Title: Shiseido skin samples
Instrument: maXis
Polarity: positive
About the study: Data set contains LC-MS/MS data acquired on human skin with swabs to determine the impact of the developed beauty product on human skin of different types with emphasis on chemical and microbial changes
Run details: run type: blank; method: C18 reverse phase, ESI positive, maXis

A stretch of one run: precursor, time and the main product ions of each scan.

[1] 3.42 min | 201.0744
95.0817|16
101.0612|19
120.0917|18
130.0498|23
132.0184|3
136.9542|12
141.0912|20
157.0746|18
172.0459|19
184.9683|19
188.9762|9
189.0410|15
196.9049|23
199.0555|15
201.0751|100

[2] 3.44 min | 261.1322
161.0558|4
173.0468|4
185.0670|7
192.0604|4
209.0674|6
211.0781|5
212.0947|5
217.0797|5
227.0497|5
227.0801|4
232.0829|5
233.1219|5
237.0652|13
241.1052|6
245.0701|5
249.9853|5
251.0579|5
261.1321|100

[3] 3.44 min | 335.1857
123.0811|7
149.0908|9
150.0441|5
164.0541|6
167.0680|17
191.0425|6
220.8767|6
228.0954|5
234.1038|6
255.9984|7
257.0672|6
261.0656|6
271.1180|7
277.1184|5
294.0522|8
295.0361|7
333.1650|23
335.1836|100

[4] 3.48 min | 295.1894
151.1371|7
159.0022|8
171.0309|9
175.1074|7
188.0748|6
193.1398|6
212.9301|7
225.0984|11
233.1147|8
249.2300|7
262.0499|7
266.9535|10
267.1381|7
284.0733|7
284.1260|7
286.1328|6
293.1742|32
295.1856|100

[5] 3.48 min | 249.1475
105.0720|7
124.9936|6
149.0536|7
162.0829|7
166.0287|7
171.0546|8
186.0449|9
195.0354|7
197.0161|7
200.9517|6
201.0199|10
204.0700|6
217.1278|7
218.0610|7
228.1237|6
231.0563|10
241.1152|6
249.1458|100

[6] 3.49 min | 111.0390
79.0172|47
87.0006|32
88.0233|100
91.0254|26
96.0113|37
105.0190|89

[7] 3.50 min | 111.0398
87.0047|22
88.0242|100
91.0286|19
94.0697|19
99.0161|18
100.0335|13
106.0469|8

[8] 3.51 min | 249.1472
154.0642|8
182.9407|10
186.0701|8
187.9238|11
191.1003|17
191.1351|7
210.9509|14
211.0661|9
213.1304|11
217.0368|8
222.0672|8
226.0941|11
228.1022|9
229.9107|8
237.1256|15
239.9405|10
243.9955|8
249.1459|100

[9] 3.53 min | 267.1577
90.9740|4
102.9732|5
139.0705|4
171.0622|5
185.0127|6
190.1280|4
200.0827|7
211.0829|6
212.9429|5
221.0780|4
221.1247|6
239.1492|5
246.1167|5
247.0938|4
249.1472|4
251.1011|7
257.1000|9
267.1570|100

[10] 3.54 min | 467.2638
85.0636|5
151.0759|6
155.0975|7
182.0960|6
251.1331|11
267.1527|5
292.0678|5
332.8690|7
370.6811|5
371.1454|5
377.9777|5
381.2201|6
432.1808|10
432.8758|7
446.8607|16
464.7256|6
465.2413|55
467.2617|100

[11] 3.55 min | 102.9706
81.0142|13
84.9595|100
85.0131|8
102.9724|18

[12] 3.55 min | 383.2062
138.0625|6
191.0817|6
202.0277|6
237.0558|6
247.0948|6
251.1250|100
252.1318|8
293.1359|9
321.1683|6
324.1580|6
341.1371|6
364.1756|6
365.1519|6
365.1959|12
366.1316|7
381.1437|10
381.1892|25
383.2026|76

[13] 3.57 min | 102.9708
84.9606|100
88.0235|27
91.0232|8
97.0300|18
102.9698|64

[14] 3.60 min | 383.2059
123.0409|18
151.0388|10
186.0489|9
189.0914|10
227.0733|10
251.1252|44
252.1291|17
253.0373|9
265.1420|10
290.1250|12
307.1597|9
311.1485|10
312.8837|9
337.1901|14
346.4266|11
381.1894|39
381.2196|16
383.2055|100

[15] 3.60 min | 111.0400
78.0003|9
79.0180|21
88.0248|100
90.0195|14
97.0270|40
99.0128|42

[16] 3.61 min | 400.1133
167.0795|31
175.0810|32
181.0480|93
195.0635|32
217.0820|30
231.1350|27
235.0952|33
237.0256|34
247.0804|44
252.0259|26
315.0990|27
330.1094|62
355.1219|31
371.1702|31
374.8520|28
381.1603|32
383.1468|100
384.1530|41

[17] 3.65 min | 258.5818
102.9719|6
123.0451|6
136.0514|5
161.0570|15
190.0570|9
193.8923|6
205.0983|6
206.1091|7
206.9881|6
217.0283|8
217.0707|8
231.0510|8
232.0565|6
239.0837|7
245.0369|6
247.0731|100
255.0465|8
256.0819|40

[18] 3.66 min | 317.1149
107.0495|73
109.0652|38
151.0964|45
181.0478|48
183.0704|38
187.0248|48
211.0745|100
234.1138|37
259.0897|80
263.0768|97
270.0228|40
274.0779|41
277.0579|40
282.0980|41
286.0605|69
296.9185|39
304.0740|45
317.1105|90

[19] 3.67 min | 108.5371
86.0263|71
89.9628|40
90.9456|100

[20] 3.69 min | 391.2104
95.0492|10
185.0319|6
251.1223|16
264.0327|7
315.8682|6
333.1693|8
334.8594|10
335.1856|11
352.8705|7
354.8760|8
355.8853|6
361.0633|7
372.8996|10
387.1454|8
388.9001|7
389.1892|26
389.2513|11
391.2117|100

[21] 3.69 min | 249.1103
93.0737|11
160.0718|13
175.0909|13
177.0513|16
181.0610|12
183.9360|13
196.9397|10
217.0730|16
221.0721|11
223.9206|12
225.0659|9
226.9656|10
230.0393|11
230.9245|10
231.9829|11
233.0710|11
239.0912|12
249.1092|100

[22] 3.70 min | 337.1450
187.1417|22
220.0946|24
227.0547|16
227.0991|20
248.8257|17
267.1230|16
279.1520|20
290.8953|21
297.0860|26
306.9192|23
316.1225|21
319.1833|34
320.9936|20
322.1003|19
331.2121|23
335.1229|28
335.1783|100
335.2196|52

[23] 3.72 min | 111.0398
79.0177|37
87.0038|13
88.0230|100
91.0273|18
97.0286|48
98.0277|11
99.0117|10
100.0326|16
101.0418|6
101.1098|4
109.0381|9

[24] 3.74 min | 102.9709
79.0178|36
84.0100|11
84.9590|100
88.0263|65
97.0263|26
102.9695|94

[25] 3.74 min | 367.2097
140.0805|6
181.0449|8
183.0992|6
246.8828|6
254.0267|7
265.1409|10
276.0782|6
283.1330|6
309.1712|8
321.8492|6
335.1863|16
336.1822|12
337.1021|5
347.1621|6
350.0505|7
365.1925|53
365.2312|12
367.2089|100

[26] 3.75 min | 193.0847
158.9203|12
167.0339|14
172.0759|16
174.9730|49
176.9817|100
181.0529|12
181.9503|16
182.0660|22
184.0933|25
188.9667|11
188.9869|13
189.0047|15
189.0831|4

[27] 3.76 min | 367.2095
112.0137|7
123.0399|11
143.1070|7
165.0963|7
205.0780|10
217.0660|7
225.1105|19
240.0411|9
251.1429|8
255.1603|8
267.1569|38
324.8932|8
333.1682|8
356.6620|8
365.1316|10
365.1909|23
365.2279|27
367.2107|100

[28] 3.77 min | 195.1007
89.0551|12
107.0701|4
121.1186|10
133.0919|8
153.0592|11
158.9684|15
167.0187|11
169.0754|8
176.0526|5
176.9323|10
176.9574|10
176.9799|100
177.0868|8
193.1039|7
195.1022|53

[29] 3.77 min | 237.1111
134.9406|4
175.1188|5
178.1042|4
179.0714|5
187.0296|5
191.9415|9
193.0531|6
198.9227|4
201.0411|4
213.0452|4
214.1026|6
217.9482|5
220.0479|6
221.1540|4
228.0999|5
229.1137|6
237.1095|100

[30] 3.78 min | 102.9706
79.0190|15
84.9590|100
84.9804|8
88.0249|14
90.0186|13
97.0273|20
102.9718|8
